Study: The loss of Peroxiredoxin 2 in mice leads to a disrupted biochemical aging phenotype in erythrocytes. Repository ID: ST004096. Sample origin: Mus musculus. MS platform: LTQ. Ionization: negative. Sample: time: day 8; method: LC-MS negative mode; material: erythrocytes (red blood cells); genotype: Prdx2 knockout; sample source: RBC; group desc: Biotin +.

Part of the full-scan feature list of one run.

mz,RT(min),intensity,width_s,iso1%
369.8,0.70,4.1e4,4,-
353.8,0.70,3.6e4,4,-
124.1,0.70,3.1e4,6,-
659.7,0.70,2.6e4,4,-
432.9,0.70,2.5e4,5,-
682.7,0.70,2.4e4,3,-
638.9,0.70,2.3e4,2,-
183.2,0.70,2.3e4,3,-
640.4,0.70,2.3e4,4,-
456.8,0.70,2.2e4,3,-
559.7,0.70,2.1e4,4,-
697.8,0.70,2.1e4,3,-
608.5,0.70,2.1e4,5,-
221.0,0.70,2.1e4,4,-
105.2,0.70,2.1e4,272,-
723.4,0.70,2.1e4,2,-
742.8,0.70,2.0e4,2,-
781.5,0.70,1.9e4,4,-
727.7,0.70,1.8e4,5,-
583.6,0.70,1.8e4,5,-
479.1,0.70,1.8e4,3,-
552.9,0.70,1.8e4,4,-
532.5,0.70,1.8e4,4,-
733.5,0.70,1.8e4,3,-
779.7,0.70,1.7e4,4,-
737.1,0.70,1.6e4,3,-
186.1,0.71,1.0e6,3,8
232.1,0.71,3.1e5,3,15
185.3,0.71,2.4e5,3,-
270.0,0.71,1.8e5,3,10
372.9,0.71,1.0e5,3,25
411.0,0.71,6.1e4,3,25
372.1,0.71,5.2e4,3,-
395.1,0.71,4.7e4,3,-
219.0,0.71,4.3e4,4,-
494.6,0.71,3.6e4,4,-
469.7,0.71,3.2e4,4,-
252.0,0.71,2.8e4,3,-
229.9,0.71,2.7e4,4,-
491.6,0.71,2.7e4,3,-
